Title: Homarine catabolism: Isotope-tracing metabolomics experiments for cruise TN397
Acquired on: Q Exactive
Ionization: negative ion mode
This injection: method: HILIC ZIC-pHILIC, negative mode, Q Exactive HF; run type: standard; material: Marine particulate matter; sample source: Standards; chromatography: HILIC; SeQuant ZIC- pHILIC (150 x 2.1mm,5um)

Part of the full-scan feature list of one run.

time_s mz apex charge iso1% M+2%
210 222.9697 4.6e4 - - -
211 164.0458 9.7e4 - - -
211 149.0824 8.8e4 - - -
211 115.0502 7.7e4 - - -
211 117.0198 7.7e4 - - -
211 94.0035 7.6e4 - - -
211 187.0732 7.2e4 - - -
211 218.1045 6.5e4 - - -
211 137.0540 5.2e4 - - -
211 164.0651 4.8e4 - - -
211 200.0575 4.3e4 - - -
212 108.0556 5.6e5 - - -
212 110.0349 5.1e5 - - -
212 76.9868 3.6e5 - - -
212 172.0622 2.1e5 - - -
212 146.0715 2.1e5 - - -
212 188.0572 8.4e4 - - -
212 80.0242 7.4e4 - - -
212 169.0513 6.4e4 - - -
212 150.0301 6.2e4 - - -
212 201.0779 6.2e4 - - -
212 112.0505 6.1e4 - - -
212 239.1399 5.9e4 - - -
212 199.0734 5.9e4 - - -
212 79.9562 5.2e4 - - -
212 112.0142 5.1e4 - - -
213 146.0463 7.9e4 - - -
213 293.1764 7.3e4 - - -
213 146.0544 6.2e4 - - -
213 137.0710 5.8e4 - - -
214 61.0055 7.7e4 - - -
214 102.0266 4.6e5 - - -
214 228.0698 4.7e4 - - -
215 115.0025 5.5e4 - - -
216 473.2833 5.0e4 - - -
217 87.0076 1.6e5 - - -
217 214.0793 1.1e5 - - -
217 249.1780 6.4e4 - - -
217 248.7660 6.4e4 - - -
217 228.0888 5.9e4 - - -
217 100.9697 4.5e4 - - -
218 101.0762 5.8e4 - - -
218 90.9702 5.5e4 - - -
221 96.9590 2.8e5 - - -
221 100.9845 8.5e4 - - -
221 121.0591 5.2e4 - - -
222 221.1545 4.4e4 - - -
223 174.0666 9.7e4 - - -
223 117.0188 9.5e4 - - -
223 176.0823 6.7e4 - - -
223 176.0572 5.1e4 - - -
223 132.0193 4.8e4 - - -
224 61.0174 5.2e5 - - -
225 95.9750 8.5e4 - - -
225 91.0389 7.0e4 - - -
225 136.9475 5.2e4 - - -
225 61.0015 2.6e5 - - -
226 68.0242 1.4e5 - - -
226 61.0272 1.3e5 - - -
226 100.9698 1.2e5 - - -
226 124.0446 7.5e4 - - -
226 228.0697 7.1e4 - - -
227 226.9649 5.6e4 - - -
228 199.1698 6.7e4 - - -
229 112.0142 7.9e4 - - -
230 160.0621 1.8e5 - - -
230 214.0802 1.3e5 - - -
230 188.0934 8.9e4 - - -
230 93.0194 8.8e4 - - -
230 201.0778 7.6e4 - - -
230 101.0419 7.0e4 - - -
230 112.0393 7.0e4 - - -
230 123.0302 5.6e4 - - -
231 95.0240 5.5e5 - - -
231 122.0349 5.3e5 - - -
231 124.0506 5.1e5 - - -
231 97.0396 4.4e5 - - -
231 150.0664 3.8e5 - - -
231 108.0192 3.0e5 - - -
231 149.0460 2.4e5 - - -
231 210.0592 2.2e5 - - -
231 104.0243 2.2e5 - - -
231 177.0776 2.1e5 - - -
231 84.0192 1.7e5 - - -
231 96.0080 1.7e5 - - -
231 161.0461 1.6e5 - - -
231 98.0348 1.6e5 - - -
231 137.0459 1.4e5 - - -
231 152.0457 1.3e5 - - -
231 139.0504 1.3e5 - - -
231 165.0774 1.2e5 - - -
231 123.0190 1.1e5 - - -
231 95.0603 1.0e5 - - -
231 72.0079 1.0e5 - - -
231 164.0457 1.0e5 - - -
231 120.0193 1.0e5 - - -
231 72.9919 9.2e4 - - -
231 150.0301 9.1e4 - - -
231 140.0456 8.4e4 - - -
231 96.0193 8.0e4 - - -
231 101.0764 7.7e4 - - -
231 85.0395 7.4e4 - - -
231 110.0237 7.1e4 - - -
231 179.0568 7.0e4 - - -
231 126.0298 6.8e4 - - -
231 176.0571 6.5e4 - - -
231 100.0030 6.0e4 - - -
231 93.0275 5.5e4 - - -
231 108.0453 4.2e4 - - -
232 131.0354 5.2e5 - - -
232 121.0397 2.3e5 - - -
232 137.0347 1.4e5 - - -
232 151.0616 1.1e5 - - -
232 173.0461 1.1e5 - - -
232 94.0035 9.8e4 - - -
232 188.0573 9.6e4 - - -
232 225.0892 9.3e4 - - -
232 109.9410 7.9e4 - - -
232 239.1059 7.8e4 - - -
232 80.0106 7.1e4 - - -
232 119.0353 7.0e4 - - -
233 90.0086 3.7e5 - - -
233 96.0556 3.0e5 - - -
233 82.9598 9.1e4 - - -
233 156.0559 8.4e4 - - -
233 164.0822 8.4e4 - - -
233 147.0304 7.2e4 - - -
233 143.0353 6.9e4 - - -
234 76.9868 4.8e5 - - -
234 250.0947 4.8e5 - - -
234 93.0083 3.8e5 - - -
234 186.0779 3.6e5 - - -
234 116.0243 3.1e5 - - -
234 144.0558 2.1e5 - - -
234 174.0779 1.6e5 - - -
234 135.0303 1.6e5 - - -
234 94.0400 1.5e5 - - -
234 184.0622 1.4e5 - - -
234 146.0351 1.4e5 - - -
234 216.0889 1.1e5 - - -
234 169.0513 8.5e4 - - -
234 174.0667 8.5e4 - - -
234 149.0540 7.6e4 - - -
234 336.3280 7.3e4 - - -
234 187.0732 7.1e4 - - -
234 211.0733 7.0e4 - - -
234 66.0165 6.5e4 - - -
234 146.0463 6.3e4 - - -
234 137.0541 5.5e4 - - -
234 137.0710 5.4e4 - - -
234 293.1764 7.7e4 - - -
234 142.0501 7.6e4 - - -
235 135.0434 8.9e4 - - -
235 155.0355 8.2e4 - - -
235 239.1400 7.0e4 - - -
235 91.0389 5.9e4 - - -
235 228.0886 4.5e4 - - -
236 65.9974 2.9e5 - - -
236 183.0670 1.2e5 - - -
236 204.0886 8.0e4 - - -
237 93.0447 8.3e4 - - -
237 117.0447 7.3e4 - - -
237 146.9651 4.7e4 - - -
237 148.1123 4.6e4 - - -
239 107.0491 5.6e4 - - -
239 273.0766 5.2e4 - - -
240 63.9994 1.2e5 - - -
240 115.0291 7.1e4 - - -
240 311.1688 5.1e4 - - -
240 115.0027 5.0e4 - - -
241 61.0042 1.1e5 - - -
242 61.0024 2.2e5 - - -
242 235.1212 1.1e5 - - -
242 61.0270 1.0e5 - - -
242 172.9573 9.2e4 - - -
242 124.0467 4.3e4 - - -
243 117.0911 9.2e4 - - -
243 139.9372 5.6e4 - - -
244 89.0134 2.6e5 - - -
244 200.0938 1.4e5 - - -
244 185.0828 1.3e5 - - -
244 210.0783 1.0e5 - - -
244 149.0824 8.6e4 - - -
247 123.0189 5.8e4 - - -
247 221.1544 4.8e4 - - -
248 199.1700 7.2e4 - - -
249 140.0456 6.9e4 - - -
250 124.0506 4.0e5 - - -
250 238.1277 4.7e4 - - -
252 316.7395 1.4e5 - - -
252 255.9477 1.2e5 - - -
252 226.8301 8.9e4 - - -
252 96.9837 8.1e4 - - -
253 380.7145 3.7e5 - - -
253 158.0464 1.1e5 - - -
253 141.0006 1.1e5 - - -
253 124.0029 6.6e4 - - -
254 164.0822 1.3e5 - - -
254 80.0242 1.0e5 - - -
254 133.0591 9.4e4 - - -
